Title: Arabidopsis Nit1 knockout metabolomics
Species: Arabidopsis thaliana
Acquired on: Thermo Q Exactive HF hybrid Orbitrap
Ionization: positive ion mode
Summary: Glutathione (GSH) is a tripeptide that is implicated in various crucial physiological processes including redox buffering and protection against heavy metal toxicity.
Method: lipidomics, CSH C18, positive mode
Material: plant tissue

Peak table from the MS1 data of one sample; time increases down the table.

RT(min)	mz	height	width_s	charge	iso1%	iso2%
2.11	237.2216	4.4e5	3	1	25	-
2.15	377.2666	4.0e6	2	1	23	3
2.15	507.2722	1.1e6	6	1	30	-
2.15	360.3628	4.8e5	2	1	32	-
2.16	662.4401	4.6e6	3	1	39	10
2.16	684.4222	1.4e6	3	1	36	-
2.16	372.3112	8.5e5	3	1	20	-
2.16	706.4041	7.3e5	3	1	45	-
2.17	181.1224	1.9e6	3	1	14	-
2.17	283.2058	4.8e5	3	2	51	-
2.17	150.3534	4.3e5	2	-	-	-
2.20	485.2900	6.3e5	6	1	30	-
2.20	163.1330	1.5e6	5	-	-	-
2.21	376.2637	1.1e6	3	-	-	-
2.23	720.4822	2.1e6	2	1	40	11
2.23	359.2222	5.9e5	3	1	25	-
2.23	336.2513	4.9e5	3	1	30	-
2.23	359.3271	4.8e5	3	1	21	-
2.25	314.2693	2.2e6	3	1	17	-
2.25	581.3995	7.2e5	2	1	49	-
2.25	200.1647	6.7e5	3	-	-	-
2.25	650.4403	6.6e5	5	1	39	9
2.25	526.4320	4.8e5	2	1	24	-
2.26	403.3534	7.5e5	3	1	26	-
2.27	131.1625	5.1e5	48	-	-	-
2.27	482.4058	4.9e5	3	1	34	-
2.28	565.4048	4.4e6	3	1	45	10
2.28	623.4078	4.3e6	3	1	42	10
2.28	260.2377	1.6e6	3	1	22	-
2.28	438.3795	8.6e5	3	1	24	-
2.28	646.4844	6.8e5	3	1	43	-
2.29	181.1225	2.3e6	3	1	12	-
2.30	427.3034	9.9e5	4	1	27	-
2.30	394.3533	9.1e5	4	1	21	-
2.30	801.4769	5.4e5	4	1	54	-
2.30	350.3268	6.8e5	3	1	19	-
2.31	678.4353	1.7e6	3	1	39	12
2.31	387.2798	9.4e5	3	1	31	-
2.31	485.2902	7.2e5	3	1	31	-
2.31	530.3483	6.8e5	3	1	38	-
2.32	814.5239	2.0e6	2	1	41	12
2.32	507.2723	1.2e6	3	1	30	-
2.32	569.4031	1.0e6	2	1	43	-
2.32	702.4717	7.6e5	7	1	33	12
2.32	700.4173	6.5e5	2	1	34	-
2.32	529.4105	5.1e5	2	1	36	-
2.33	420.3323	7.7e5	2	1	30	-
2.37	312.3627	1.6e6	3	1	21	-
2.38	214.1017	9.3e5	22	-	-	-
2.38	298.2743	7.2e5	3	1	14	-
2.39	424.2637	1.4e6	3	1	29	-
2.39	337.2716	9.7e5	4	1	26	-
2.39	283.2059	6.4e5	3	2	45	-
2.40	181.1224	3.0e6	3	1	12	-
2.40	315.2897	1.7e6	3	1	18	-
2.40	163.1330	1.5e6	23	-	-	-
2.40	265.2528	1.1e6	3	1	25	-
2.40	332.3161	9.7e5	3	1	19	-
2.40	354.3370	9.0e5	3	1	22	-
2.40	156.1133	7.3e5	123	-	-	-
2.40	681.3669	6.5e5	3	1	44	35
2.40	923.6170	6.5e5	2	2	99	-
2.40	563.2660	6.3e5	5	1	37	-
2.40	150.3534	4.8e5	3	-	-	-
2.40	360.3475	2.0e6	3	1	26	-
2.40	772.4768	1.9e6	3	1	46	13
2.40	599.4104	1.9e6	4	-	-	-
2.40	794.4594	5.5e5	2	1	40	-
2.42	822.4904	1.7e6	2	1	49	15
2.42	131.1625	4.8e5	9	-	-	-
2.43	497.3632	1.2e6	2	1	44	-
2.43	453.3555	9.9e5	2	1	28	-
2.43	413.3630	8.7e5	3	1	29	-
2.44	415.3000	1.6e6	3	1	30	6
2.46	313.2740	2.7e6	2	1	23	-
2.46	330.3006	1.8e6	2	1	21	-
2.46	284.3315	1.5e6	3	1	20	-
2.46	358.3320	1.4e6	2	1	28	-
2.46	335.2559	8.9e5	2	1	18	-
2.46	353.2666	7.5e5	3	1	16	-
2.47	430.3895	1.3e6	3	1	29	-
2.49	680.4872	2.0e6	3	1	41	9
2.51	637.3062	4.7e5	3	1	41	-
2.51	354.3371	1.7e6	3	1	28	-
2.51	654.3329	1.6e6	3	1	37	7
2.51	758.4612	1.3e6	3	1	51	12
2.51	682.3648	7.1e5	3	1	37	-
2.51	376.3191	6.9e5	3	1	27	-
2.51	399.3949	4.9e5	5	1	23	-
2.53	513.3580	1.9e6	3	1	29	6
2.53	535.3401	7.2e5	3	1	42	-
2.54	356.3528	8.5e5	3	1	21	-
2.54	565.4047	8.4e5	4	1	43	-
2.54	848.5063	6.5e5	3	1	65	16
2.54	301.1413	2.6e6	9	1	18	2
2.54	234.2219	1.2e6	3	1	16	-
2.55	400.3790	3.0e6	3	1	27	4
2.55	270.2795	1.3e6	3	1	17	-
2.57	421.2544	7.6e5	5	1	24	-
2.57	415.2370	5.8e5	6	-	-	-
2.58	683.5445	2.8e6	3	1	38	8
2.58	628.2440	1.2e6	3	1	28	49
2.58	626.2470	9.7e5	3	1	29	-
2.58	481.3681	8.4e5	3	1	47	-
2.58	735.4867	5.0e5	3	1	39	41
2.59	313.2739	3.2e6	3	1	17	3
2.59	745.5148	9.9e5	4	1	47	-
2.59	802.5235	7.9e5	3	1	46	-
2.59	256.2638	6.7e5	3	1	8	-
2.59	421.3471	5.1e5	3	1	36	-
2.60	660.4220	2.2e6	3	1	32	9
2.60	593.2766	1.6e6	3	1	40	-
2.60	140.0684	6.0e5	3	-	-	-
2.60	239.2371	5.7e5	3	1	20	-
2.60	682.4036	7.2e5	4	1	51	-
2.60	768.4816	4.6e5	3	1	46	-
2.61	674.4639	2.3e6	3	1	41	11
2.62	600.4179	4.4e6	5	-	-	-
2.62	679.4191	3.8e6	2	1	48	12
2.62	150.3574	6.6e5	3	-	-	-
2.62	695.3928	4.7e5	2	1	45	-
2.62	285.2216	4.5e5	4	1	22	-
2.63	150.3535	1.0e6	3	-	-	-
2.63	150.6044	4.4e5	3	-	-	-
2.63	806.4591	1.2e6	3	1	45	15
2.65	696.4823	1.2e6	2	1	42	16
2.65	828.4409	5.8e5	3	1	58	-
2.67	429.3481	1.6e6	3	1	30	6
2.70	457.3293	9.2e5	3	1	32	-
2.70	282.2219	8.6e5	2	1	21	-
2.70	414.3220	5.0e5	3	1	22	-
2.71	419.2774	6.2e5	3	1	23	-
2.73	790.5239	5.9e5	3	1	46	-
2.73	520.2832	4.7e5	3	1	42	30
2.74	163.1330	1.4e6	7	-	-	-
2.75	698.3995	4.4e5	3	1	45	-
2.76	654.4350	2.7e6	3	1	37	7
2.76	676.4171	8.5e5	3	1	41	-
2.76	664.2207	1.7e6	2	1	29	74
2.76	662.2237	1.0e6	2	1	34	-
2.77	623.4079	1.7e6	6	1	44	12
2.77	379.2823	8.3e5	3	1	23	-
2.77	646.4847	4.4e5	3	1	48	-
2.81	141.0006	3.3e6	56	-	-	-
2.82	214.1021	1.1e6	35	-	-	-
2.82	214.1055	4.4e5	53	-	-	-
2.82	599.4103	3.1e6	3	-	-	-
2.82	209.1777	5.3e5	2	-	-	-
2.83	244.1911	2.8e6	2	1	17	-
2.83	748.4768	2.6e6	2	1	42	8
2.83	473.4319	2.1e6	2	1	27	-
2.83	208.1699	2.0e6	3	1	11	-
2.83	227.2119	1.6e6	2	1	13	-
2.83	209.1540	1.5e6	3	1	14	-
2.83	430.3644	1.1e6	3	1	39	-
2.83	211.1697	1.1e6	2	-	-	-
2.83	250.1780	1.1e6	2	-	-	-
2.83	193.1589	9.5e5	2	1	16	-
2.83	173.1327	7.9e5	2	1	16	-
2.83	191.1432	7.9e5	2	-	-	-
2.83	424.2827	7.6e5	2	1	25	-
2.83	770.4589	7.3e5	2	1	41	18
2.83	175.1484	5.9e5	2	-	-	-
2.83	793.6289	5.0e5	2	-	-	-
2.83	441.3009	4.5e5	4	-	-	-
2.85	284.2951	6.3e5	2	1	8	-
2.86	567.4208	7.4e5	3	1	52	13
2.87	379.2823	4.9e6	4	1	24	3
2.87	374.3269	7.0e5	4	1	21	-
2.87	357.3003	6.3e5	3	1	19	-
2.88	583.4152	4.2e6	3	1	43	-
2.88	776.5080	9.9e5	2	1	41	21
2.88	150.3535	5.2e5	3	-	-	-
2.88	554.1769	4.5e5	3	1	51	37
2.89	636.4243	6.9e5	4	1	42	-
2.89	785.4821	4.1e6	4	1	47	14
2.89	824.5451	2.3e6	3	1	53	17
2.89	283.2634	5.7e5	3	1	18	-
2.90	583.4374	6.9e5	4	1	37	-
2.90	745.4895	5.1e5	3	1	47	11
2.91	324.2173	3.0e6	31	-	-	-
2.91	801.4776	3.0e6	4	1	50	13
2.91	623.4081	2.2e6	3	1	44	9
2.91	796.5211	1.8e6	4	1	55	-
2.91	780.5269	6.8e5	4	1	45	17
2.92	435.3261	4.4e5	2	-	-	-
2.92	301.1413	3.1e6	19	1	17	-
2.92	256.2275	8.3e5	2	-	-	-
2.92	388.3943	4.7e5	2	1	30	-
2.93	802.5242	1.2e6	2	1	51	16
2.93	760.4770	5.6e5	3	1	56	-
2.95	326.3057	6.9e5	2	-	-	-
2.96	518.3694	1.1e6	3	1	33	-
2.96	439.3576	1.1e6	2	1	33	-
2.96	734.4615	6.4e5	2	1	37	-
2.96	479.3521	5.2e5	2	-	-	-
2.96	283.2634	4.7e6	2	1	19	-
2.96	783.4665	4.2e6	2	1	53	-
2.96	600.4176	3.3e6	2	-	-	-
2.96	850.5215	1.9e6	2	1	57	15
